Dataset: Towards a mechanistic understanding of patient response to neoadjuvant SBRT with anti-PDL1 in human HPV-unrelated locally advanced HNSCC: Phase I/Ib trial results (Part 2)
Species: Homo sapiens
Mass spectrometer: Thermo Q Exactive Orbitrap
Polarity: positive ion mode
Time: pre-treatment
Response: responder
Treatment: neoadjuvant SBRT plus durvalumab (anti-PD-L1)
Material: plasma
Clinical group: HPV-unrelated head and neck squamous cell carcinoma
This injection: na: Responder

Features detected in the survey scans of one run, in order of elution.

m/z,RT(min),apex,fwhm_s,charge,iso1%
167.963,1.38,3.6e4,17,-,-
132.065,1.38,2.7e4,8,-,-
188.998,1.38,2.5e4,5,-,-
359.903,1.39,5.5e4,2,-,-
179.093,1.39,3.7e4,20,-,-
363.987,1.39,2.7e4,12,-,-
334.952,1.39,2.6e4,3,-,-
129.091,1.39,2.5e4,4,-,-
111.080,1.39,2.3e4,4,-,-
529.907,1.39,2.2e4,3,-,-
392.286,1.39,2.0e4,2,-,-
731.705,1.39,1.2e5,27,-,-
504.898,1.39,7.1e4,10,-,-
722.708,1.40,1.5e5,22,-,-
79.018,1.40,6.1e4,34,-,-
99.013,1.40,3.9e4,4,-,-
959.777,1.40,3.5e4,4,-,-
706.670,1.40,3.1e4,5,-,-
213.185,1.40,2.7e4,6,-,-
672.830,1.40,2.5e4,5,-,-
646.800,1.40,2.2e4,2,-,-
236.074,1.40,9.4e4,30,-,-
703.824,1.40,6.9e4,19,-,-
381.013,1.40,6.0e4,12,-,-
698.730,1.40,5.0e4,21,-,-
375.954,1.40,4.4e4,5,-,-
136.062,1.40,3.5e4,10,-,-
128.019,1.40,3.5e4,32,-,-
157.122,1.40,2.8e4,9,-,-
198.017,1.40,2.6e4,7,-,-
147.076,1.40,2.6e4,2,-,-
164.995,1.40,2.5e4,7,-,-
137.096,1.40,2.5e4,6,-,-
77.999,1.40,2.4e4,5,-,-
243.985,1.40,2.3e4,3,-,-
165.091,1.40,2.3e4,2,-,-
140.962,1.40,2.2e4,3,-,-
156.981,1.40,1.9e4,3,-,-
235.071,1.41,2.8e5,26,-,-
73.065,1.41,4.7e4,53,-,-
536.887,1.41,3.2e4,9,-,-
773.716,1.41,2.5e4,5,-,-
125.060,1.42,2.3e4,7,-,-
375.878,1.43,1.7e5,26,-,-
717.699,1.43,3.3e5,31,-,-
674.756,1.43,6.7e4,23,-,-
507.912,1.43,4.7e4,12,-,-
712.722,1.43,4.3e4,10,-,-
376.379,1.43,3.7e4,9,-,-
694.713,1.43,3.6e4,17,-,-
540.870,1.43,3.3e4,6,-,-
208.045,1.43,2.5e4,9,-,-
531.922,1.44,5.5e4,35,-,-
99.014,1.44,5.1e4,3,-,-
702.749,1.44,4.9e4,27,-,-
313.925,1.44,4.7e4,3,-,-
110.521,1.44,4.3e4,3,-,-
142.086,1.44,4.0e4,32,-,-
241.216,1.44,3.8e4,25,-,-
752.747,1.44,3.1e4,3,-,-
776.726,1.44,3.0e4,7,-,-
197.153,1.44,2.9e4,13,-,-
158.081,1.44,2.7e4,6,-,-
687.862,1.44,2.6e4,3,-,-
133.097,1.44,2.2e4,4,-,-
750.749,1.44,2.0e4,3,-,-
91.050,1.44,1.9e4,3,-,-
367.892,1.44,1.0e5,17,-,-
215.128,1.44,9.4e4,25,-,-
541.862,1.44,7.2e4,5,-,-
382.382,1.44,3.6e4,5,-,-
361.869,1.44,2.5e4,5,-,-
195.138,1.44,2.3e4,8,-,-
572.809,1.44,2.2e4,3,-,-
136.021,1.44,2.2e4,3,-,-
122.096,1.44,2.2e4,4,-,-
126.972,1.45,1.6e5,4,-,-
714.701,1.45,1.3e5,16,-,-
641.737,1.45,5.6e4,13,-,-
365.869,1.45,5.2e4,8,-,-
109.101,1.45,4.9e4,36,-,-
141.102,1.45,4.0e4,5,-,-
70.013,1.45,3.5e4,2,-,-
234.170,1.45,3.5e4,3,-,-
122.534,1.45,3.3e4,4,-,-
97.991,1.45,3.2e4,8,-,-
95.044,1.45,2.9e4,2,-,-
126.055,1.45,2.8e4,3,-,-
294.101,1.45,2.5e4,12,-,-
121.966,1.45,2.4e4,2,-,-
252.174,1.45,2.2e4,4,-,-
159.102,1.45,2.1e4,3,-,-
197.117,1.45,2.0e4,3,-,-
504.876,1.45,1.9e4,6,-,-
153.127,1.45,4.1e4,45,-,-
181.122,1.45,3.1e4,21,-,-
85.028,1.45,2.3e4,5,-,-
121.023,1.46,3.0e4,2,-,-
374.971,1.46,2.7e4,8,-,-
271.226,1.46,2.2e4,7,-,-
